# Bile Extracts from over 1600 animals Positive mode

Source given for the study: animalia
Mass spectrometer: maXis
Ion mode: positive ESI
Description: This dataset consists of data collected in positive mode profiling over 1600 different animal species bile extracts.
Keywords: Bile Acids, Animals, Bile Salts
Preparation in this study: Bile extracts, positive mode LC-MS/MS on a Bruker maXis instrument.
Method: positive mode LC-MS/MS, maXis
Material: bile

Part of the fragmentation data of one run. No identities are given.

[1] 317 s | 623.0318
125.9933:6,204.9736:5,269.9346:6,274.9355:6,289.9439:7,331.9542:13,333.9445:7,351.9593:9,352.9515:4,373.9575:5,393.9696:26,413.9744:16,415.9701:17,455.9857:17,457.9749:8,475.9945:24,477.9867:46,478.9873:5,540.0052:100,541.0076:11,558.0201:29,623.0311:98

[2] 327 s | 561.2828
142.9398:100,160.9533:5,441.2929:5,441.3349:14,442.3322:4,528.3029:6,561.2810:21

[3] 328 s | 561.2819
142.9393:100,144.9397:4,148.0086:6,160.9512:5,441.3341:16,442.3384:9,561.2791:27

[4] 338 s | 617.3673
141.0205:14,163.0016:7,199.0223:74,217.0252:15,254.1902:8,287.9256:8,367.3268:15,368.3421:10,393.9683:10,411.9694:9,413.9908:8,441.3333:100,442.3436:18,443.3491:100,444.3495:21,461.3609:11,475.9806:12,477.9877:18,540.0049:38,558.0276:21,559.0265:7,560.2541:9

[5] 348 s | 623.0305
204.9762:5,245.9316:6,287.9471:7,289.9474:6,290.9304:6,291.9384:6,311.9473:6,331.9540:15,351.9610:12,393.9684:22,395.9633:5,413.9800:13,415.9696:11,455.9863:17,457.9841:8,475.9908:22,477.9868:37,478.9824:5,540.0042:100,541.0125:10,558.0151:31,623.0312:89

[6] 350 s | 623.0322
289.9408:10,290.9327:8,291.9430:6,331.9518:12,351.9559:11,353.9519:5,373.9683:5,391.9720:6,393.9712:28,395.9676:5,413.9764:15,415.9651:11,455.9841:18,457.9849:8,475.9908:27,477.9851:47,478.9874:7,540.0027:100,541.0048:10,558.0137:37,559.0241:7,623.0301:98

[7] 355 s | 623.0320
269.9329:5,289.9452:10,290.9267:5,295.1829:8,331.9489:8,351.9564:11,361.2706:6,373.9560:6,393.9675:22,395.9642:6,413.9725:17,415.9653:13,455.9884:21,457.9868:5,475.9919:23,477.9908:42,478.9948:6,540.0049:92,541.0072:13,558.0211:37,559.0249:7,623.0314:100

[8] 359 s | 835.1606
346.0508:5,355.0565:8,364.0609:30,373.0671:23,509.0864:100,509.5873:59,510.0883:19,510.5915:5,518.0910:45,518.5930:31,519.0959:10,529.5997:10,530.1016:5

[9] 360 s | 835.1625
346.0525:7,355.0402:6,364.0614:35,365.0697:6,373.0650:24,509.0858:100,509.2247:6,509.5160:6,509.5881:59,510.0898:19,510.5926:6,518.0898:49,518.5958:27,519.0898:8,529.5972:13,530.1003:6

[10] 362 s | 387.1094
153.0713:11,233.0373:15,251.0477:10,327.0766:100,328.0815:18,349.0584:5

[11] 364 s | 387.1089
152.0643:5,153.0720:11,228.0938:4,233.0371:17,251.0469:7,327.0767:100,328.0787:16,343.0224:4,349.0572:4

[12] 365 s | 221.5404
105.0321:9,111.0826:5,143.0623:5,148.9941:12,149.0257:100,150.0255:11,153.0995:5,161.0908:8,165.0905:9,167.0364:5,167.0654:6,179.0247:5,190.9657:5,194.9567:8,201.0227:5,207.1476:5,212.9644:13

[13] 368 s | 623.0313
245.0790:11,269.9381:6,289.9415:8,299.1245:42,327.0800:7,331.9469:11,349.0585:7,351.9660:7,373.9599:6,393.9700:22,413.9757:11,415.9737:10,455.9826:21,457.9800:6,475.9928:22,477.9896:39,478.9844:7,540.0060:100,541.0078:14,558.0188:32,559.0225:6,623.0320:81

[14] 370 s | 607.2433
123.1203:4,135.0093:4,184.0711:4,277.2036:4,279.1898:19,280.2289:5,281.1115:8,281.1741:100,282.1729:7,283.1917:10,349.0555:14,406.2364:5

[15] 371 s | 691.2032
184.0731:14,349.0582:27,363.0731:29,364.0767:7,365.1353:100,366.1405:24

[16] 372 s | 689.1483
184.0740:10,349.0592:61,350.0620:14,363.0757:100,364.0773:18,365.1335:66,366.1415:9

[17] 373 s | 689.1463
184.0759:17,349.0593:61,350.0582:11,351.2519:4,363.0730:100,364.0786:17,365.1349:73,366.1386:12,404.0994:5

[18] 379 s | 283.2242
121.0331:5,122.0365:7,123.0332:5,149.0254:92,150.0282:98,151.0307:100,152.0313:11

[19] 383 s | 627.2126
301.1403:100,302.1449:20,349.0584:14

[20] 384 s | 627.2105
301.1395:100,302.1445:16,349.0558:17

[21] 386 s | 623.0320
149.0244:13,245.9353:6,247.9371:5,289.9458:8,290.9279:5,301.1402:81,327.0780:89,328.0845:17,329.9608:6,331.9553:13,349.0594:10,351.9616:7,393.9684:25,413.9806:13,415.9753:15,455.9837:16,475.9957:19,477.9884:37,540.0051:88,541.0082:10,558.0178:29,623.0353:100

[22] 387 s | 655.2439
184.0726:4,301.1405:100,302.1407:21,327.0772:8,375.2460:22,376.2473:7,377.0889:24,378.0905:6,653.3762:7

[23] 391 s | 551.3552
104.1127:6,125.0050:2,127.0419:2,149.0651:1,171.0611:2,174.9140:1,184.0751:28,194.9993:1,209.9957:1,216.0981:1,218.0770:2,277.2141:3,296.1911:1,301.1390:6,341.3041:2,367.3301:2,368.3056:1,461.2459:2,462.1683:2,465.2467:2,551.3549:100

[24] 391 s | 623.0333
149.0252:12,269.9389:11,287.9464:7,289.9409:7,301.1414:55,327.0755:50,328.0764:10,331.9550:17,349.0554:14,351.9610:15,393.9716:25,395.9701:6,413.9778:17,415.9704:15,455.9838:18,457.9824:8,475.9940:25,477.9861:36,540.0078:95,541.0020:11,558.0173:37,623.0350:100

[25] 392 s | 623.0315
149.0243:5,287.9451:5,289.9460:9,290.9335:5,301.1378:43,327.0777:42,328.0749:8,331.9572:12,349.0615:10,351.9592:9,353.9576:5,393.9697:20,413.9756:15,415.9713:13,455.9802:22,475.9924:25,477.0000:5,477.9854:28,540.0071:100,541.0123:12,558.0147:32,623.0344:73

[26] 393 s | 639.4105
174.0792:3,184.0753:12,185.0712:4,197.1614:3,253.1834:2,293.1906:3,297.0213:4,297.0644:9,301.1324:13,301.1473:13,302.1379:5,311.2433:3,315.0729:3,315.1046:4,315.1550:3,341.0852:2,341.2978:3,357.1656:2,359.2200:3,362.1898:3,371.1688:4,639.4094:100

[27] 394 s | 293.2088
135.0461:4,149.0250:23,163.0421:100,271.0721:5,293.2059:14

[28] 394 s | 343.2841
184.0733:23,228.0863:5,233.0318:7,251.0436:7,264.2712:18,265.2625:4,301.1389:50,302.0998:4,302.1431:9,327.0013:5,327.0791:100,328.0832:15,341.2597:7

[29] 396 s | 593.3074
245.0753:4,301.1407:41,302.1432:10,315.1551:100,316.1596:16

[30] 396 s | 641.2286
184.0760:5,245.0808:5,297.0640:6,301.1411:13,315.0705:5,315.1562:100,316.1567:24,327.0786:5,349.0569:9,639.3470:9,639.4080:28

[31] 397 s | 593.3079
245.0645:4,245.0782:5,301.1388:55,302.1409:9,315.1550:100,316.1581:17

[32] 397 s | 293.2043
135.0479:9,149.0246:21,150.0255:8,163.0418:100,164.0433:11

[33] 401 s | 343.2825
147.1185:4,184.0741:36,229.1060:5,230.1039:5,233.0329:5,234.0376:4,251.0505:5,264.2708:14,265.2751:4,301.1418:40,302.1441:8,327.0169:4,327.0793:100,328.0765:22,329.0923:7,341.2003:7,341.2640:11

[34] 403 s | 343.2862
152.0626:5,153.0696:6,171.0876:5,184.0735:32,185.0774:7,233.0322:13,251.0470:6,264.2659:25,265.2743:6,281.2493:4,301.0851:4,301.1434:44,327.0020:9,327.0774:100,328.0822:12

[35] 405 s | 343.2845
152.0718:5,163.1522:4,184.0750:60,233.0237:6,264.2691:19,265.2697:8,301.1404:24,302.0997:5,302.1405:7,327.0033:5,327.0783:100,328.0741:16,341.2730:7

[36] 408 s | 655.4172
301.1404:100,302.1422:16,377.2722:20,379.2312:6,653.4207:6

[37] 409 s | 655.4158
106.9667:4,144.1090:5,158.0255:5,176.0497:5,189.1076:4,278.2876:5,300.9832:4,301.0725:11,301.1359:100,302.1444:34,319.1503:7,329.1690:32,330.1675:9,340.1255:5,341.2902:4,349.0612:9,363.2538:6,377.2666:57,378.2700:8,379.2838:9,421.0728:5,653.4042:5

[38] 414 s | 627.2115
273.1749:5,301.0795:6,301.1403:100,302.1463:20,349.0591:12,350.0622:5

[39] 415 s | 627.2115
301.1382:100,302.1398:18,349.0583:13,624.0400:5

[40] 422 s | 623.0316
204.9769:5,289.9437:8,290.9310:5,301.1360:22,327.0773:6,329.9494:6,331.9539:10,349.0535:5,351.9617:7,353.9494:7,393.9675:22,413.9767:14,415.9651:14,455.9843:16,457.9823:7,475.9944:29,477.9870:31,478.9830:6,540.0061:100,541.0050:12,558.0195:43,623.0333:94

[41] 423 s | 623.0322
274.9366:4,289.9482:10,301.1406:11,327.0760:5,331.9523:7,349.9645:5,351.9646:8,353.9559:4,371.9760:4,393.9657:21,413.9717:12,415.9670:10,455.9874:20,457.9857:8,475.9984:18,477.9850:37,478.9857:5,539.8879:4,540.0044:78,540.9971:9,558.0143:28,623.0324:100

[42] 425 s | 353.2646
125.0027:10,125.0980:4,167.0204:7,184.0316:7,184.0755:100,185.0783:12,202.1284:5,264.2679:70,265.2771:13,279.2589:4,291.2357:4,331.1877:7,331.2148:8,332.2081:4,351.2123:4,351.2444:4,353.2641:30

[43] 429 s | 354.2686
98.9841:7,109.1037:10,121.0944:5,125.0015:6,135.1205:6,165.1640:4,184.0018:6,184.0727:100,247.2407:9,264.2689:68,265.2497:10,285.0064:14,286.0030:5

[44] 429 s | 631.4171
301.0779:10,301.1391:100,302.1444:24,351.2360:5,353.2469:5,355.1783:4,355.2219:10

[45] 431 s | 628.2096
301.1391:100,302.1398:17,349.0587:13,349.2078:32,350.2103:10

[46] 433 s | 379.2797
175.0379:3,181.0516:3,189.1629:3,191.1115:3,211.0861:3,217.1980:3,251.1701:3,306.1246:3,317.2220:3,337.1970:5,339.2191:6,377.2663:13,379.2821:100

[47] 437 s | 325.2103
105.0750:5,111.1192:5,125.0977:6,149.1303:5,152.0636:63,153.0740:50,153.1051:6,168.0576:12,169.0667:12,171.0839:9,179.0625:5,184.0729:8,205.0326:6,215.0301:24,227.0562:8,228.0694:9,228.0944:39,229.0974:32,233.0392:100,234.0333:12,251.0455:75,252.0479:13

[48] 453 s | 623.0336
287.9452:6,289.9442:9,301.1337:13,309.9433:6,311.9512:5,331.9529:11,351.9606:11,352.9470:6,353.9578:6,354.9418:5,393.9702:22,395.9622:7,413.9784:12,415.9662:10,455.9879:24,457.9716:8,475.9966:17,477.9890:36,540.0073:100,541.0103:15,558.0109:36,623.0289:89

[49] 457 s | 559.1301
167.0614:1,223.0636:3,224.0610:1,225.0483:2,226.0465:2,227.0402:3,228.0370:1,285.0102:2,287.0038:1,299.0617:1,300.0594:1,301.0357:2,301.0627:2,302.0539:1,305.0172:1,355.0670:1,356.0679:1,357.0715:2,358.0710:1,374.0838:1,375.0471:1,559.1292:100

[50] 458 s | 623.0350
287.9458:8,289.9446:9,301.1323:6,331.9552:15,333.9386:6,351.9622:17,373.9631:8,393.9668:23,395.9574:6,413.9842:19,415.9494:6,415.9749:15,455.9900:24,457.9799:7,475.9897:28,477.9885:39,478.9959:5,540.0030:86,541.0086:15,558.0168:41,559.1315:7,623.0326:100

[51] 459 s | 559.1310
148.9899:2,162.1421:2,167.0221:2,184.0525:2,214.1572:2,223.0684:2,225.0410:3,225.0643:4,226.0407:4,286.0127:2,299.0324:3,299.0657:2,301.0414:2,301.0655:4,303.0329:2,355.0728:2,356.0652:3,357.0544:2,359.0666:3,415.2713:2,556.4517:2,559.1274:100

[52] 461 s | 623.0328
287.9443:5,289.9442:12,301.1390:6,331.9537:16,351.9619:9,352.9480:6,353.9471:8,354.9438:5,393.9706:24,395.9683:7,413.9721:16,415.9722:18,455.9876:23,456.9965:6,475.9954:24,477.9866:44,478.9859:6,540.0095:99,541.0098:12,558.0167:33,559.0307:6,623.0305:100

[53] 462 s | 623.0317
287.9498:6,289.9443:8,291.9326:7,309.9478:6,329.9500:6,331.9528:16,333.9483:9,351.9545:10,352.9374:8,373.9685:7,393.9709:34,413.9747:21,415.9704:14,455.9810:24,457.9896:8,475.9922:27,477.9892:54,478.9985:7,540.0079:100,541.0062:17,558.0116:40,623.0336:88

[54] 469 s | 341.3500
99.0126:4,130.1325:8,130.1624:32,131.1651:5,135.1160:5,158.1939:5,171.0717:4,173.1657:4,174.1801:3,184.0777:7,186.2223:83,187.1496:4,187.2266:6,210.1448:4,264.2635:6,293.2270:4,301.1470:7,311.2289:4,327.0743:4,341.3483:100

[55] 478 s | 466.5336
105.0685:3,124.1121:3,173.1345:4,184.0700:3,184.8893:7,191.0128:3,242.2716:5,270.3200:4,320.0880:3,329.2520:3,342.9703:3,364.1766:3,420.3559:5,432.3180:5,434.3045:3,463.3329:4,464.2855:5,464.3456:10,466.5330:100

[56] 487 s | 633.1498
184.8956:1,223.0639:2,224.0619:1,226.0358:1,226.8831:1,226.9572:1,227.0335:1,229.0136:1,265.2613:1,285.0115:1,299.0570:1,301.0532:1,302.0672:1,304.0216:1,355.0727:2,356.0647:1,357.0116:1,357.0727:1,358.0191:1,358.0729:1,373.0844:1,633.1496:100

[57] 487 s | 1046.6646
184.0666:2,253.1781:2,420.3476:2,470.3217:2,509.1403:2,533.2057:2,884.5802:3,884.6547:2,1046.6704:100

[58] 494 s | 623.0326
287.9484:6,291.9398:4,292.9250:5,331.9509:8,333.9480:6,351.9544:8,352.9399:10,393.9746:27,411.9789:5,413.9805:17,414.9618:6,415.9716:9,455.9878:14,475.9860:16,477.9245:7,477.9792:33,478.9891:8,539.9059:5,540.0057:100,541.0109:9,558.0180:30,623.0325:91

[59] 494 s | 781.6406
184.0774:10,301.1421:9,391.3611:8,392.3626:4,393.3040:15,413.2610:100,414.2674:30

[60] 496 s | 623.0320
125.9958:7,246.9224:7,247.9313:7,289.9461:9,291.9424:6,329.9581:8,331.9484:10,351.9613:14,393.9681:24,413.9663:10,413.9842:11,415.9709:14,455.9845:24,457.9834:8,475.9925:24,477.9335:7,477.9892:37,539.8790:7,540.0041:100,557.9277:7,558.0167:40,623.0345:97

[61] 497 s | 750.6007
161.1403:5,184.0708:14,200.9510:5,204.0890:5,216.9186:5,218.9254:5,220.0889:5,226.9557:11,227.1340:5,301.1140:7,301.1371:6,326.8042:5,336.9186:5,347.0170:5,393.3296:5,409.3130:6,412.7628:5,413.2649:100,414.2673:18,423.3361:5,436.8324:5,694.5314:8

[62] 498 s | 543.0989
132.0578:4,135.0035:4,200.9519:16,203.1719:4,207.0205:4,226.8778:6,263.1429:4,271.2585:16,280.9002:5,294.8537:6,301.0706:5,401.1971:4,421.0175:5,477.3713:4,488.2018:4,543.1014:100

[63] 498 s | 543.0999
123.1152:2,128.0300:1,130.0894:2,135.0054:3,158.9672:2,168.0477:2,184.8889:1,200.9527:3,208.0408:1,225.0329:2,271.2558:2,284.2870:2,294.8627:1,300.0707:1,302.3080:2,311.3029:2,312.2970:2,348.9941:1,388.8498:1,500.3540:1,540.5366:2,543.1008:100
